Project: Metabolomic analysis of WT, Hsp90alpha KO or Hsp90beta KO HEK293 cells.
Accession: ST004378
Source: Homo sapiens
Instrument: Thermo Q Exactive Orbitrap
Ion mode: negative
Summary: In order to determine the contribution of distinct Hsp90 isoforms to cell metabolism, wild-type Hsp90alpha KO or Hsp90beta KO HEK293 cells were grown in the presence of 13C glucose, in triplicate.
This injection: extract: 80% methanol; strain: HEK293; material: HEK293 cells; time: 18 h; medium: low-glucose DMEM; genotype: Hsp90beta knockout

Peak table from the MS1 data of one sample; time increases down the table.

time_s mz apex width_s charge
645 113.989 4.4e4 23 -
645 189.078 4.2e4 16 -
645 100.040 4.1e4 11 -
645 215.092 3.8e4 20 -
646 163.991 1.8e5 8 -
646 304.061 1.4e5 17 -
646 152.884 1.2e5 22 -
646 150.887 1.2e5 20 -
646 432.129 1.1e5 10 -
646 435.119 1.1e5 12 -
646 210.932 1.0e5 22 -
646 288.085 9.0e4 24 -
646 292.090 8.3e4 11 -
646 250.093 7.6e4 17 -
646 215.932 7.5e4 10 -
646 104.008 7.3e4 7 -
646 299.103 7.0e4 7 -
646 217.064 6.7e4 8 -
646 407.124 6.5e4 17 -
646 119.874 6.3e4 5 -
646 335.096 6.3e4 10 -
646 286.070 5.5e4 8 -
646 154.881 5.2e4 11 -
647 246.057 1.6e5 32 -
647 256.113 1.1e5 22 -
647 170.833 8.1e4 16 -
647 220.093 6.6e4 12 -
647 119.871 6.5e4 8 -
647 175.086 5.5e4 6 -
647 157.025 4.7e4 55 -
647 128.045 3.8e4 36 -
647 286.105 3.6e4 14 -
648 160.061 1.1e5 37 -
648 179.066 6.8e4 13 -
648 152.030 6.7e4 10 -
648 378.088 6.3e4 14 -
648 170.997 5.0e4 14 -
648 142.015 4.7e4 24 -
648 230.086 4.7e4 20 -
648 208.036 3.8e4 13 -
650 267.072 3.4e5 10 -
650 312.823 2.4e5 51 -
650 275.994 2.1e5 7 -
650 277.991 1.3e5 7 -
650 305.063 1.1e5 13 -
650 263.071 8.5e4 24 -
650 272.054 8.2e4 8 -
650 845.186 7.8e4 7 -
650 299.119 6.7e4 8 -
650 517.019 6.0e4 5 -
650 273.101 5.7e4 22 -
650 141.056 5.4e4 20 -
650 248.044 5.4e4 5 -
650 182.021 5.0e4 19 -
650 107.053 4.5e4 50 -
651 286.060 3.0e5 11 -
651 459.060 2.6e5 7 -
651 278.074 2.1e5 7 -
651 202.072 1.8e5 10 -
651 461.057 1.8e5 7 -
651 236.078 1.8e5 10 -
651 382.032 1.1e5 6 -
651 266.088 1.0e5 11 -
651 132.030 9.8e4 35 -
651 275.089 9.5e4 10 -
651 280.071 6.3e4 5 -
651 159.103 5.1e4 20 -
651 360.087 4.5e4 7 -
651 463.054 4.3e4 6 -
652 350.069 2.3e5 15 -
652 272.108 2.2e5 8 -
652 249.055 1.6e5 9 -
652 159.066 1.5e5 46 -
652 642.131 1.4e5 8 -
652 192.018 7.7e4 8 -
652 825.205 6.7e4 6 -
652 91.050 6.0e4 28 -
652 180.030 5.1e4 50 -
652 85.004 4.7e4 15 -
652 495.037 4.3e4 6 -
652 172.061 3.8e4 19 -
652 128.072 3.5e4 20 -
652 101.036 3.5e4 24 -
653 644.128 9.2e4 7 -
653 115.051 9.0e4 43 -
653 129.092 8.0e4 32 -
653 154.051 7.5e4 45 -
653 198.061 7.0e4 20 -
653 110.036 5.8e4 22 -
653 153.019 4.9e4 35 -
653 163.015 4.9e4 25 -
653 130.015 4.7e4 22 -
653 173.045 3.6e4 15 -
654 200.068 1.4e5 13 -
654 299.100 7.5e4 11 -
654 534.138 7.2e4 13 -
654 166.051 6.2e4 33 -
654 187.061 6.0e4 17 -
654 139.051 5.8e4 45 -
654 530.125 5.8e4 9 -
654 140.047 5.6e4 19 -
654 531.127 4.4e4 8 -
654 153.959 4.1e4 7 -
654 79.704 3.6e4 14 -
655 168.034 3.0e5 9 -
655 256.009 2.9e5 14 -
655 70.470 1.0e5 7 -
655 950.322 7.3e4 8 -
655 748.177 7.1e4 9 -
655 807.220 7.0e4 7 -
655 149.024 6.3e4 9 -
655 712.196 5.7e4 11 -
655 332.351 4.8e4 7 -
655 113.061 4.7e4 8 -
655 169.025 4.5e4 30 -
657 221.067 9.8e4 24 -
657 220.021 9.6e4 6 -
657 86.025 9.3e4 30 -
657 245.087 7.3e4 6 -
657 260.125 5.8e4 9 -
657 184.151 5.6e4 7 -
657 88.575 5.6e4 7 -
657 90.516 4.7e4 6 -
657 134.036 4.4e4 8 -
658 767.246 2.2e5 11 1
658 287.101 1.9e5 13 -
658 257.091 1.6e5 13 -
658 986.302 1.6e5 8 -
658 988.300 9.7e4 7 -
658 241.979 8.7e4 6 -
658 167.985 6.9e4 6 -
658 258.006 6.7e4 11 -
658 171.077 6.0e4 12 -
658 378.479 4.8e4 8 -
659 83.025 2.5e5 41 -
659 116.972 1.3e5 48 -
659 624.144 1.1e5 9 -
659 441.072 9.8e4 12 -
659 182.059 8.0e4 9 -
659 95.961 7.7e4 9 -
659 242.177 7.2e4 14 -
659 109.977 6.3e4 6 -
659 117.075 5.3e4 15 -
659 229.060 5.3e4 12 -
659 931.250 3.0e4 7 -
660 243.098 2.2e5 18 -
660 219.033 1.4e5 16 -
660 608.215 1.3e5 9 -
660 280.036 1.1e5 13 -
660 84.852 8.7e4 7 -
660 225.065 6.6e4 7 -
660 509.810 6.4e4 7 -
660 150.020 5.8e4 37 -
660 134.025 5.7e4 20 -
660 162.031 5.7e4 11 -
661 243.077 2.6e5 15 -
661 169.040 2.2e5 14 -
661 334.126 1.1e5 11 -
661 411.130 8.8e4 9 -
661 104.133 8.6e4 5 -
661 324.083 8.5e4 8 -
661 169.087 8.1e4 37 -
661 241.217 6.8e4 9 -
661 140.868 6.4e4 6 -
661 92.036 3.4e4 11 -
661 373.070 2.9e4 7 -
662 337.094 3.0e5 12 -
662 134.047 2.2e5 36 -
662 855.292 1.0e5 7 -
662 129.092 8.9e4 5 -
662 112.373 7.5e4 11 -
662 163.040 6.4e4 11 -
662 203.912 6.2e4 7 -
662 196.241 3.3e4 6 -
662 173.118 2.9e4 11 -
664 672.215 2.3e5 13 1
664 97.167 1.1e5 5 -
664 213.186 8.5e4 8 -
664 556.139 7.0e4 8 -
664 152.046 6.5e4 13 -
664 150.002 6.3e4 43 -
664 122.033 3.4e4 11 -
665 241.012 2.8e5 16 -
665 891.271 2.3e5 11 1
665 146.025 1.9e5 38 -
665 171.020 1.2e5 42 -
665 143.046 1.2e5 12 -
665 981.318 9.0e4 8 -
665 344.050 7.6e4 8 -
665 107.074 5.7e4 5 -
665 78.368 3.8e4 5 -
665 72.102 3.4e4 6 -
666 155.002 3.5e5 31 -
666 171.103 1.5e5 417 -
666 342.053 1.5e5 9 -
666 291.027 1.3e5 29 -
666 131.448 1.2e5 6 -
666 99.818 9.8e4 5 -
666 547.101 8.0e4 4 -
666 193.026 7.3e4 16 -
